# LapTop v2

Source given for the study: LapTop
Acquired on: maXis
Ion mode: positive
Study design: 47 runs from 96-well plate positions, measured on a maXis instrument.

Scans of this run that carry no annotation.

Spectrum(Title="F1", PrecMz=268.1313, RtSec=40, productMz=[109.054,113.963,119.034,136.062,137.058,141.063,153.051,173.050,178.072,197.056], h=[10,9,83,100,12,9,10,11,9,9])

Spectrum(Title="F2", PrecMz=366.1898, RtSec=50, productMz=[133.037,157.179,181.056,182.066,183.102,197.081,206.052,209.076,216.957,223.093], h=[54,51,65,50,100,61,57,82,60,81])

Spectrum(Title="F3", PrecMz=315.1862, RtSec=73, productMz=[105.033,149.060,150.064,157.082,165.064,183.100,185.113,186.988,194.058,230.102], h=[25,36,18,100,18,75,19,19,18,18])

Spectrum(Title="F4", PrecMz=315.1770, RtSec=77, productMz=[105.037,139.079,149.059,157.084,174.077,181.080,183.102,225.123,241.016,293.077], h=[25,13,32,100,13,13,57,13,14,14])

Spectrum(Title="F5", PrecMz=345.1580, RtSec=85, productMz=[105.033,125.058,163.072,183.049,183.100,185.079,199.092,213.111,245.058,272.085], h=[14,9,22,8,100,9,10,20,9,8])

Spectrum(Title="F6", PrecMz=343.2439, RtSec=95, productMz=[59.049,77.047,93.031,105.033,110.947,183.099,184.105,185.087,227.939,341.255], h=[9,9,9,21,8,100,12,9,8,9])

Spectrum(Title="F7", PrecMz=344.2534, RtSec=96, productMz=[61.058,99.923,105.034,114.852,183.046,183.099,184.101,185.006,194.061,206.010], h=[9,11,37,9,11,100,12,12,10,9])

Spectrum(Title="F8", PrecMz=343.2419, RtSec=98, productMz=[105.036,127.123,163.074,171.031,182.926,183.100,184.108,223.090,297.022,300.159], h=[11,5,14,5,8,100,24,6,6,6])

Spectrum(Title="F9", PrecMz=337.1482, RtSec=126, productMz=[163.082,167.078,181.084,181.120,182.091,183.946,198.059,205.049,309.026,335.172], h=[10,11,100,12,16,11,13,12,11,16])

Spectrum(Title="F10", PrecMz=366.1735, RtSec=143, productMz=[62.980,163.039,167.068,171.100,191.056,193.081,233.109,239.028,254.276,347.166], h=[33,30,39,100,40,47,32,28,27,27])

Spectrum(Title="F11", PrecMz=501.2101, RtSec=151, productMz=[181.051,207.073,267.122,275.065,283.147,284.125,297.125,299.144,301.117,471.109], h=[39,33,38,34,51,33,53,100,38,45])

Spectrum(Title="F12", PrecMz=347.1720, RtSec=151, productMz=[110.037,125.061,137.116,139.038,153.055,154.063,155.071,165.057,185.081,194.071], h=[16,52,16,43,100,71,16,20,66,21])

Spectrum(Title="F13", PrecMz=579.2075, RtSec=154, productMz=[121.029,127.037,135.046,139.039,151.036,163.037,167.037,247.059,275.058,287.055], h=[29,86,48,64,32,100,31,33,44,74])

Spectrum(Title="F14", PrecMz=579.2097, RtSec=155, productMz=[123.043,127.039,135.044,163.040,233.047,247.058,257.048,271.062,283.060,409.091], h=[53,100,35,53,33,41,31,34,59,31])

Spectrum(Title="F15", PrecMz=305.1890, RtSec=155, productMz=[94.040,107.896,122.035,134.097,137.059,153.070,164.128,180.066,181.065,210.068], h=[26,20,79,25,100,45,16,17,34,18])

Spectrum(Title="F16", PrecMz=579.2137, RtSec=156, productMz=[123.043,127.039,139.039,163.041,185.078,257.044,271.057,275.054,287.053,409.092], h=[83,77,85,100,43,72,47,51,80,56])

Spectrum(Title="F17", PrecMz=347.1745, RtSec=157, productMz=[110.037,111.042,125.059,139.039,153.055,154.062,170.055,185.081,186.084,211.072], h=[38,13,34,40,100,60,21,92,18,12])

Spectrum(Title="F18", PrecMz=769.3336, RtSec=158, productMz=[123.044,139.038,140.042,147.044,165.055,185.081,207.064,273.074,291.085,292.090], h=[45,100,13,16,30,36,24,10,59,13])

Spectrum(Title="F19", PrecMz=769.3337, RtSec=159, productMz=[123.043,139.039,147.044,151.041,165.054,179.070,185.082,207.065,249.076,291.086], h=[41,100,45,14,26,11,52,34,11,64])

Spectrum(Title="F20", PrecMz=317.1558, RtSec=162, productMz=[149.060,151.039,152.048,166.062,167.070,178.061,179.035,182.056,194.057,197.081], h=[48,37,54,34,53,41,56,100,98,40])

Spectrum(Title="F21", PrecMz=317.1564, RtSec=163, productMz=[139.039,151.039,152.047,163.041,167.069,178.063,179.034,182.057,194.057,197.082], h=[26,25,43,42,30,32,51,100,50,32])

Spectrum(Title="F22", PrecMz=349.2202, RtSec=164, productMz=[110.036,111.042,125.060,127.040,139.039,153.054,154.061,155.032,170.055,185.080], h=[21,19,70,18,42,99,62,21,21,100])

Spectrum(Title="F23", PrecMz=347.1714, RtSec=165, productMz=[111.042,123.043,125.059,139.040,153.056,154.063,155.064,170.058,185.079,211.074], h=[20,17,61,22,48,46,18,18,100,31])

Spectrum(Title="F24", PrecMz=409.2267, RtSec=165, productMz=[107.083,137.061,155.974,159.082,179.015,183.144,209.077,223.096,278.151,391.198], h=[42,40,44,45,40,38,100,67,52,48])

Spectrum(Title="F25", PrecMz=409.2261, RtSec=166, productMz=[108.088,109.027,124.042,207.095,209.074,221.096,223.095,241.140,259.116,349.179], h=[28,29,41,29,100,28,37,72,31,39])

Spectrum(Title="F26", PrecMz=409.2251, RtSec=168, productMz=[106.878,124.038,131.063,134.064,140.075,184.079,189.202,278.159,288.107,309.075], h=[77,78,70,67,66,100,67,85,67,73])

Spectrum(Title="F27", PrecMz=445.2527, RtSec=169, productMz=[145.101,147.080,159.079,159.118,175.076,193.086,199.113,217.122,247.132,265.144], h=[25,26,36,29,29,25,26,22,31,100])

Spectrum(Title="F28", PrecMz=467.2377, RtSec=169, productMz=[151.064,209.081,234.089,251.125,265.109,265.142,267.121,279.131,281.135,283.150], h=[23,17,16,24,15,43,32,17,87,100])

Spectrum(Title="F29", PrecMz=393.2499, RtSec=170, productMz=[119.084,123.044,127.965,147.080,151.036,161.097,179.075,203.069,209.079,388.945], h=[60,61,41,33,86,40,32,38,100,39])

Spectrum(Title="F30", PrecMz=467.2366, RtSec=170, productMz=[209.082,232.071,251.124,265.109,265.141,267.123,279.121,281.136,282.137,283.150], h=[16,23,17,21,43,25,17,54,28,100])

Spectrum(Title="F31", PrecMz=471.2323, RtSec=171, productMz=[185.044,203.055,219.066,234.086,235.095,265.139,281.137,283.151,284.153,469.154], h=[13,12,17,39,11,15,18,100,12,15])

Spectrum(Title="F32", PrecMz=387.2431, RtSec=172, productMz=[93.068,95.086,105.067,119.086,123.079,133.100,147.081,149.096,189.131,385.224], h=[29,49,30,37,25,26,26,100,36,41])

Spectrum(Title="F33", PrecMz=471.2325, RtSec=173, productMz=[185.041,209.075,211.108,259.080,265.142,282.140,283.116,283.150,284.153,468.188], h=[10,14,11,11,18,10,22,100,21,12])

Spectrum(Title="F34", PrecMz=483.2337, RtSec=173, productMz=[138.061,181.049,265.140,267.155,281.135,283.150,295.112,297.132,297.166,481.266], h=[32,39,32,34,39,100,45,31,33,76])

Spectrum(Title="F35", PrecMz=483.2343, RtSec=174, productMz=[237.107,263.134,265.148,267.120,267.163,281.113,283.152,297.121,298.132,481.266], h=[42,29,29,29,39,33,71,39,31,100])

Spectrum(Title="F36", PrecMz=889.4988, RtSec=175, productMz=[175.077,187.113,193.086,199.111,211.111,217.123,247.134,265.144,266.147,267.148], h=[4,5,13,4,5,6,16,100,15,4])

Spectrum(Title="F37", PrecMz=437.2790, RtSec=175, productMz=[139.993,152.071,167.034,181.049,249.115,251.091,251.123,253.104,253.134,267.125], h=[40,47,43,77,57,49,100,44,53,43])

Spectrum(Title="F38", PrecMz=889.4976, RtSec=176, productMz=[111.045,159.116,187.111,193.085,199.111,217.124,229.122,247.133,265.144,266.148], h=[7,7,7,18,7,8,7,23,100,24])

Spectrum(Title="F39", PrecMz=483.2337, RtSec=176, productMz=[194.070,251.120,263.089,265.084,277.133,281.135,283.153,295.146,481.260,481.311], h=[31,34,31,38,39,72,46,44,100,45])

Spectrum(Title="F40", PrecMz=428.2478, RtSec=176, productMz=[105.066,125.000,147.081,159.082,184.073,185.087,193.080,233.121,265.142,266.148], h=[10,41,11,13,100,14,12,13,11,14])

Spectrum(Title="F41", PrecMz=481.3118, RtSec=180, productMz=[137.057,149.060,151.040,177.066,195.103,205.064,265.141,267.156,271.118,285.114], h=[38,32,37,40,37,38,41,100,31,37])

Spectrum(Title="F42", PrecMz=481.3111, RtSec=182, productMz=[137.059,151.052,191.069,207.102,225.107,241.091,249.106,251.126,267.153,281.134], h=[28,26,26,36,25,23,25,24,100,27])

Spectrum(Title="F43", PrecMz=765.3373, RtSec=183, productMz=[181.048,219.102,271.120,299.096,323.143,465.163,475.144,519.146,533.157,603.206], h=[33,38,24,29,25,22,22,22,22,100])

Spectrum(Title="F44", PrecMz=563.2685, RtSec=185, productMz=[195.034,196.037,203.050,213.044,231.056,281.140,291.125,307.154,321.129,387.136], h=[31,20,22,100,93,25,17,24,17,31])

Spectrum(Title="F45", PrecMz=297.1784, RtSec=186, productMz=[115.053,116.063,199.075,211.077,212.077,219.078,225.088,241.085,279.163,295.154], h=[38,27,36,100,37,43,27,33,27,27])

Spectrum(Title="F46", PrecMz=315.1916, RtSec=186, productMz=[103.053,105.033,107.049,115.053,128.062,211.076,225.091,237.092,241.085,279.138], h=[15,19,33,32,17,100,21,19,18,14])

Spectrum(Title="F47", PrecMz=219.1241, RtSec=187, productMz=[115.054,127.050,128.063,129.070,131.051,141.068,145.064,157.064,158.074,174.069], h=[100,29,73,46,32,26,48,41,35,33])

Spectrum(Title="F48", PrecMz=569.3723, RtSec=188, productMz=[181.049,184.077,225.119,267.161,283.149,307.151,323.144,324.149,325.167,325.194], h=[86,71,67,94,83,97,89,77,81,100])

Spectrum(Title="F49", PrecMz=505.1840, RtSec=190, productMz=[121.100,133.102,137.097,149.133,165.127,173.135,181.049,191.142,209.154,265.141], h=[47,81,90,38,45,45,56,49,100,57])

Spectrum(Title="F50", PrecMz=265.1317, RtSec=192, productMz=[115.054,116.062,121.063,128.062,131.051,141.069,159.082,187.077,249.110,249.146], h=[93,100,58,76,56,75,56,66,75,90])

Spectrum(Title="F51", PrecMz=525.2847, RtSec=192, productMz=[219.099,251.120,265.103,265.140,267.121,267.157,268.161,281.137,283.151,335.094], h=[11,9,15,15,9,100,21,16,23,10])

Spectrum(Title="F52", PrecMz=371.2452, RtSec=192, productMz=[105.071,107.046,121.101,122.072,123.079,133.100,135.082,137.095,191.141,369.227], h=[24,22,27,34,25,77,28,100,23,55])

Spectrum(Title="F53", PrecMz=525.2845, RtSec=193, productMz=[151.037,181.050,251.127,265.143,267.156,268.158,281.132,283.146,285.134,307.146], h=[9,16,7,15,100,28,10,9,6,6])

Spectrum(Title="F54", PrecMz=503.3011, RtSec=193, productMz=[107.085,121.099,133.101,135.081,137.096,149.132,151.112,165.129,191.143,209.154], h=[31,35,78,32,74,41,36,72,60,100])

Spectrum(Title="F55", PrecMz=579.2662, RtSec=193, productMz=[145.065,167.070,173.061,181.050,205.083,267.156,335.153,339.177,387.141,417.150], h=[14,100,34,33,15,26,17,13,22,14])

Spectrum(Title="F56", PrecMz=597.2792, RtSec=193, productMz=[167.070,181.051,187.074,219.099,233.083,267.156,351.181,353.194,355.176,417.153], h=[51,100,35,38,87,56,51,36,33,54])

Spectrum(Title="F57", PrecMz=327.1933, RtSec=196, productMz=[103.054,122.037,135.078,137.060,163.076,163.131,189.126,203.100,208.053,325.200], h=[22,38,32,100,50,34,32,22,25,33])

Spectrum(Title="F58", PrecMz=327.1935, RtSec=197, productMz=[105.068,115.055,117.073,122.038,133.104,137.062,138.067,145.065,163.076,175.079], h=[23,44,19,39,19,100,20,29,42,21])

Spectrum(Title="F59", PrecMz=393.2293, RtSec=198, productMz=[98.977,119.092,121.101,160.976,167.068,233.120,251.086,277.034,303.951,357.260], h=[79,59,57,58,100,67,58,62,69,66])

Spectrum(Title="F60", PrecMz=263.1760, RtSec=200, productMz=[105.068,115.055,128.060,145.065,147.045,156.056,171.101,173.059,190.061,217.087], h=[35,100,27,48,32,34,40,47,66,33])

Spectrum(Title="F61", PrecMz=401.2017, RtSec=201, productMz=[156.057,167.071,202.066,205.086,208.052,217.085,277.084,315.086,316.090,330.108], h=[62,66,62,43,45,83,49,100,49,68])

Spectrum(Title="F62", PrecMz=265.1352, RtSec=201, productMz=[102.046,115.054,117.069,127.053,128.062,145.063,147.044,173.061,190.062,217.086], h=[22,100,43,23,32,31,47,35,76,24])

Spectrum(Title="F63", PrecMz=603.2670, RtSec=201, productMz=[123.046,137.060,165.058,181.050,185.040,205.087,301.114,365.161,440.142,441.154], h=[50,60,64,79,85,55,60,54,97,100])

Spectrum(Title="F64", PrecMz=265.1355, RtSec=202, productMz=[115.054,117.071,127.055,128.062,145.064,147.044,156.057,173.063,190.061,217.086], h=[100,32,30,59,43,69,27,31,56,31])

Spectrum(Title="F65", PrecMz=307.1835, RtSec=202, productMz=[145.067,153.028,157.067,160.989,165.061,172.123,176.148,259.071,289.140,293.298], h=[77,99,91,84,79,96,84,77,100,81])

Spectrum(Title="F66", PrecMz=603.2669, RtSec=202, productMz=[167.068,181.049,184.067,267.154,307.153,319.149,323.147,440.133,441.153,442.158], h=[45,94,56,45,100,41,68,42,55,57])

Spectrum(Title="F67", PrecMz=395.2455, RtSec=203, productMz=[117.074,124.997,167.070,168.070,171.106,185.115,231.093,243.141,379.214,393.192], h=[26,19,100,29,21,30,21,20,35,59])

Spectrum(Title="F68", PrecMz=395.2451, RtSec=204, productMz=[71.888,167.071,171.112,177.181,177.785,208.133,256.103,279.126,377.187,393.188], h=[24,77,38,25,22,23,25,23,29,100])

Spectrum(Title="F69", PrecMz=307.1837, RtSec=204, productMz=[95.044,153.056,160.042,162.062,170.078,179.977,187.032,224.115,235.967,289.144], h=[91,71,81,90,74,74,88,100,90,87])

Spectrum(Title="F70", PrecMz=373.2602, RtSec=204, productMz=[109.101,119.087,133.101,135.118,137.099,151.110,151.148,175.149,193.159,211.169], h=[100,38,37,86,36,37,37,63,74,40])

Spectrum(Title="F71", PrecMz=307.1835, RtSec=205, productMz=[81.992,95.050,109.061,149.023,161.059,163.047,171.044,175.070,246.255,289.140], h=[46,54,49,42,45,50,46,46,46,100])

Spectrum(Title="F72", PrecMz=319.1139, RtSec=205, productMz=[105.066,107.049,117.070,119.049,119.084,123.045,139.036,165.018,166.019,167.034], h=[13,65,13,15,14,27,15,78,30,100])

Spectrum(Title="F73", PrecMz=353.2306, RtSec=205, productMz=[119.086,121.064,142.083,154.070,157.101,195.101,211.089,333.168,351.179,351.219], h=[13,17,12,12,17,12,15,25,100,36])

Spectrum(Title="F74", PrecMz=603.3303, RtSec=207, productMz=[209.049,227.059,228.065,245.069,246.075,263.079,307.153,415.163,416.167,417.167], h=[41,100,7,66,9,21,7,64,16,7])

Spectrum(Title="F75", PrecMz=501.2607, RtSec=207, productMz=[121.064,147.044,181.053,194.089,199.062,211.094,218.083,219.076,498.275,499.246], h=[97,100,100,99,91,87,86,84,82,97])

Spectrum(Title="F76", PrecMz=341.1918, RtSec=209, productMz=[105.032,123.004,125.056,137.056,138.032,153.064,157.099,166.071,181.052,339.178], h=[33,22,23,22,28,29,26,23,100,30])

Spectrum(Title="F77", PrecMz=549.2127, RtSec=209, productMz=[137.063,205.039,207.097,251.130,265.138,291.121,305.133,307.150,349.157,547.176], h=[36,29,32,32,45,29,32,100,29,35])

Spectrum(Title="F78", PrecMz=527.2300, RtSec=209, productMz=[110.035,125.061,140.047,153.054,154.061,181.050,182.053,185.080,199.061,325.092], h=[4,10,4,17,8,100,13,21,6,7])

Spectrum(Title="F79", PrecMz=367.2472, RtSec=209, productMz=[109.063,109.099,157.027,181.054,197.084,211.091,264.011,347.180,349.202,365.193], h=[25,24,22,21,20,19,20,29,100,62])

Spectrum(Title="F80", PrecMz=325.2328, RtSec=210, productMz=[109.063,125.021,129.070,140.050,155.090,166.095,181.049,201.007,307.207,323.186], h=[67,50,78,50,100,64,76,75,68,66])

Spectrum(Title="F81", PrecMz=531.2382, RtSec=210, productMz=[139.041,140.046,153.056,154.060,181.049,182.053,183.053,185.116,259.086,267.148], h=[11,9,26,12,100,52,9,8,8,8])

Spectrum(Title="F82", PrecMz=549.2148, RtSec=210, productMz=[167.106,181.046,206.058,277.090,291.120,295.147,307.150,365.137,365.197,477.288], h=[40,69,49,38,45,40,100,62,58,41])

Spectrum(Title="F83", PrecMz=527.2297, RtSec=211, productMz=[125.060,140.046,153.055,154.061,155.068,181.050,182.053,185.081,199.060,325.095], h=[8,6,16,9,5,100,13,15,3,3])

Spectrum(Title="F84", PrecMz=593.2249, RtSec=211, productMz=[123.047,139.040,151.038,165.051,181.046,267.155,289.071,303.089,349.168,351.176], h=[24,54,100,24,38,27,40,31,38,42])

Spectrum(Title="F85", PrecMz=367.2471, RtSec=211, productMz=[156.134,181.052,183.146,185.115,186.122,205.132,251.127,349.198,350.206,365.192], h=[26,18,21,56,19,17,19,100,23,57])

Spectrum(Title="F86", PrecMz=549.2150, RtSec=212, productMz=[137.058,181.048,205.044,220.043,309.165,363.183,365.132,365.191,367.199,547.178], h=[37,59,35,34,39,26,36,100,29,31])

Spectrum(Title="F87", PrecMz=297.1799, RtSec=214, productMz=[153.071,165.070,181.064,195.082,197.058,211.075,219.078,223.075,233.097,237.092], h=[53,74,58,51,68,60,74,100,52,54])

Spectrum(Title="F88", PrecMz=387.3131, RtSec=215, productMz=[105.036,115.056,178.120,179.121,196.136,205.132,206.134], h=[3,2,22,3,3,100,11])

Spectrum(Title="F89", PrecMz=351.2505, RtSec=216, productMz=[92.884,181.082,200.116,233.120,251.124,293.170,333.204,334.202,349.163,349.195], h=[43,45,52,50,48,48,46,51,100,48])

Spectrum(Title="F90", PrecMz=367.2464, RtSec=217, productMz=[127.056,185.115,207.084,233.116,249.143,251.126,252.122,293.133,349.197,365.192], h=[20,19,17,44,19,100,24,36,48,95])

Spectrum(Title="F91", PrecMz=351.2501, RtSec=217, productMz=[131.991,161.094,181.013,235.093,236.095,293.172,333.166,333.194,335.189,349.166], h=[38,47,38,100,37,63,52,54,41,70])

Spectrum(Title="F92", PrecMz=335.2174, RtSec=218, productMz=[93.896,129.975,145.105,149.023,158.094,167.074,186.092,209.084,239.080,333.168], h=[71,69,74,70,68,78,69,83,69,100])

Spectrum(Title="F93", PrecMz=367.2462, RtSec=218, productMz=[158.083,167.069,185.115,205.131,251.130,265.147,347.174,349.197,350.200,365.191], h=[15,18,18,16,25,15,20,27,14,100])

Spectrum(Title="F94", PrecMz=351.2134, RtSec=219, productMz=[121.067,143.050,155.082,207.139,235.094,244.784,277.102,349.163,349.193,351.214], h=[7,7,9,8,19,7,12,17,16,100])

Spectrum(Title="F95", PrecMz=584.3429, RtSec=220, productMz=[125.000,181.048,184.073,185.074,215.180,305.136,340.141,387.150,581.356,582.352], h=[16,12,100,9,5,8,6,6,9,5])

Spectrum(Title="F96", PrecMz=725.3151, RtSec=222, productMz=[169.091,182.061,183.112,323.150,351.214,367.215,381.201,381.224,391.217,425.248], h=[67,100,68,85,79,69,72,68,68,85])

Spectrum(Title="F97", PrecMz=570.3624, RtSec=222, productMz=[124.999,184.073,185.079,189.085,267.155,289.134,291.157,295.149,534.317,567.314], h=[10,100,17,10,21,10,10,11,10,30])

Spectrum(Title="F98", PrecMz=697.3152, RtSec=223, productMz=[121.099,181.050,217.118,236.129,267.156,323.149,323.160,367.208,423.124,695.230], h=[36,100,35,35,35,51,41,53,68,36])

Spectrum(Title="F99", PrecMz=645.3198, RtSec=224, productMz=[95.045,121.027,137.058,151.040,152.044,159.117,163.076,167.068,181.050,393.227], h=[21,46,21,100,20,18,20,48,29,18])

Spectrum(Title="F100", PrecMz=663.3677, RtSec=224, productMz=[93.069,121.065,129.072,137.058,139.078,161.059,181.050,309.161,351.210,405.187], h=[26,96,35,43,35,34,100,27,30,28])

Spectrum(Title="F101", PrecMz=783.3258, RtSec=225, productMz=[107.048,117.067,119.086,147.117,167.098,181.100,291.157,365.082,425.196,438.252], h=[63,64,67,70,64,69,71,100,65,64])

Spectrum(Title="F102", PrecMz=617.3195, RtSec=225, productMz=[107.045,167.069,181.050,182.056,211.146,267.115,275.078,335.091,355.277,391.167], h=[51,60,49,47,40,41,79,100,44,43])

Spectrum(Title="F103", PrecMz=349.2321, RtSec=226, productMz=[147.081,153.080,159.079,193.102,205.972,255.136,333.122,333.170,334.234,347.177], h=[82,65,100,88,66,64,72,66,70,83])

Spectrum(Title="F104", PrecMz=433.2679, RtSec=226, productMz=[107.049,131.049,133.064,145.065,149.059,157.067,173.060,173.096,187.113,203.070], h=[100,75,33,31,31,59,49,34,38,30])

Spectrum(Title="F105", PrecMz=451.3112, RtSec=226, productMz=[123.081,135.079,199.143,225.106,267.156,336.148,433.220,433.258,435.267,449.246], h=[70,40,36,44,44,38,39,85,90,100])

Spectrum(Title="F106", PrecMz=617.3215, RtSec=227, productMz=[107.085,145.093,275.073,309.168,335.094,337.197,347.102,349.201,359.107,567.319], h=[58,57,55,98,100,99,57,87,54,65])

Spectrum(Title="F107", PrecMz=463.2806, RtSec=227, productMz=[107.051,108.055,131.047,145.063,149.059,151.071,157.065,173.059,187.076,349.183], h=[100,34,46,32,31,27,32,60,28,32])

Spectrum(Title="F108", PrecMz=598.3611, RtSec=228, productMz=[98.986,125.000,163.082,166.066,167.070,184.073,185.080,577.339,595.343,598.368], h=[5,11,3,4,9,100,11,3,8,7])

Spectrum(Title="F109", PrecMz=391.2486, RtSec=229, productMz=[123.042,125.061,149.024,167.065,237.089,251.126,333.161,373.200,389.193,389.251], h=[76,72,68,69,62,81,72,81,68,100])

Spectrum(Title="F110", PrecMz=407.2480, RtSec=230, productMz=[117.068,163.076,163.113,209.080,229.048,251.126,252.132,293.132,389.195,405.222], h=[49,34,44,42,46,100,64,84,83,46])

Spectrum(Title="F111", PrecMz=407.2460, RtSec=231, productMz=[97.102,203.103,233.117,251.125,252.126,293.138,389.191,391.214,391.246,405.191], h=[13,10,11,100,19,26,15,11,11,19])

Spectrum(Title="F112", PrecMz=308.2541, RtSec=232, productMz=[94.065,122.060,123.067,136.076,137.082,179.130,192.138,262.215,290.212,291.213], h=[17,66,26,78,14,26,40,16,100,19])

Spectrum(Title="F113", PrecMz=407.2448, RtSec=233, productMz=[145.059,149.092,161.135,184.073,210.093,233.116,251.124,293.136,390.232,405.188], h=[32,25,23,32,24,49,100,38,28,40])

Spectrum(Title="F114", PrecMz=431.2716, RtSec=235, productMz=[109.062,120.093,121.068,167.070,171.118,245.083,249.108,249.138,250.111,397.240], h=[30,34,36,41,29,32,100,33,35,30])

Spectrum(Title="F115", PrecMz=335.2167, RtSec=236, productMz=[135.082,155.082,157.107,176.119,209.124,231.033,241.149,251.059,291.167,333.174], h=[100,89,72,58,58,61,63,61,66,92])

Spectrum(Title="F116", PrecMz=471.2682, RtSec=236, productMz=[93.066,96.045,136.071,155.082,165.063,211.093,225.075,301.116,469.206,469.275], h=[34,31,29,33,30,30,29,33,100,41])

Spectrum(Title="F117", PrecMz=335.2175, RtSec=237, productMz=[103.052,111.079,117.078,125.013,135.046,148.112,167.081,189.999,221.039,236.114], h=[73,71,66,100,68,70,73,71,70,67])

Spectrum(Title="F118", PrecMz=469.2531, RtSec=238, productMz=[159.119,161.095,195.098,225.073,251.133,295.154,335.215,351.180,449.249,467.257], h=[41,48,41,47,45,60,41,44,43,100])
